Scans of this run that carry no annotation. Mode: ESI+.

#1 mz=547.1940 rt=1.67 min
133.9585 2
228.9093 1
233.0311 2
233.0771 13
234.0279 2
234.0923 2
265.2680 2
283.0042 1
311.1909 2
336.9918 1
337.0362 5
337.1070 100
338.0716 7
338.1166 18
339.1111 3
383.9213 1
474.7977 1
523.9977 1
541.8992 2
544.1665 1

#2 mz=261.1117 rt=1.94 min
99.0436 11
206.2124 8
261.1134 100

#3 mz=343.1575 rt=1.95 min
84.9621 5
88.9328 3
104.9292 4
105.0067 5
105.0319 23
105.0950 2
106.0327 11
163.0135 8
163.0755 100
164.0449 3
164.0819 11
164.1400 3
267.0461 3
279.0521 4
319.1668 4
341.1292 5

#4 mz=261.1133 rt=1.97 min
234.0973 11
261.1131 100

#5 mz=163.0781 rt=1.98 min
105.0334 22
106.0373 11
163.0774 100

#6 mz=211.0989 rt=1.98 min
105.0333 33
143.9837 12
149.0582 100
163.0176 14

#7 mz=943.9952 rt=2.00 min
256.0750 4
307.9901 7
339.9850 7
359.1013 3
365.1061 3
372.3801 3
374.9700 2
395.9904 6
424.4885 6
451.5215 6
470.9926 7
476.8229 5
509.6771 5
528.9196 7
545.8417 4
545.9681 5
563.9443 3
565.9295 2
565.9961 4
583.2261 2
636.3379 4
642.2181 4
648.8752 2
657.8646 2
659.2985 4
689.0322 6
772.8669 5
902.0128 5
902.0571 5
922.0146 4
925.9528 4
943.9854 100

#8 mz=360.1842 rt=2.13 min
105.0323 14
163.0334 10
163.0767 100
221.1035 6
227.9961 13
235.2667 3
245.0416 8
247.0207 8
334.7184 13
339.2267 22
343.1314 8

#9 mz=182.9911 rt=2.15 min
131.9341 14
136.0129 22
141.9599 27
159.9705 100
160.9735 26

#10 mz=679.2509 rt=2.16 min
233.0792 1
243.0932 2
280.1436 1
337.0421 2
337.1054 54
337.2544 1
338.0035 1
338.0417 3
338.1142 15
339.1090 2
339.1294 2
340.1120 2
364.9893 1
365.1347 100
365.1925 1
366.0211 1
366.1413 21
367.1348 3
369.1568 2

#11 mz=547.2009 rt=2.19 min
166.0264 1
218.2008 2
233.0768 17
234.0774 3
235.0454 1
241.0288 1
268.9251 1
321.9297 2
331.9548 1
334.0910 1
336.2104 1
336.9406 2
337.0280 6
337.1065 100
338.1111 17
339.0706 2
339.1093 3
340.1082 1
365.1405 1
369.1679 2
409.0227 1
439.1738 1
441.1482 1
509.2940 1
512.1788 1
545.2827 1

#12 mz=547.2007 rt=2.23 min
106.9047 3
115.9549 2
166.9237 2
175.9856 2
227.8643 2
229.8964 2
233.0406 3
233.0844 18
233.1633 3
234.0498 2
234.0779 6
235.0701 4
251.0895 2
261.1170 2
268.9222 1
283.0456 3
311.0985 3
331.1942 3
337.0300 9
337.1053 100
337.2735 2
338.1115 21
339.1204 4
339.9873 3
341.3248 1
480.0605 2
505.3248 3
544.9803 2

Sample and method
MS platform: maXis
Sample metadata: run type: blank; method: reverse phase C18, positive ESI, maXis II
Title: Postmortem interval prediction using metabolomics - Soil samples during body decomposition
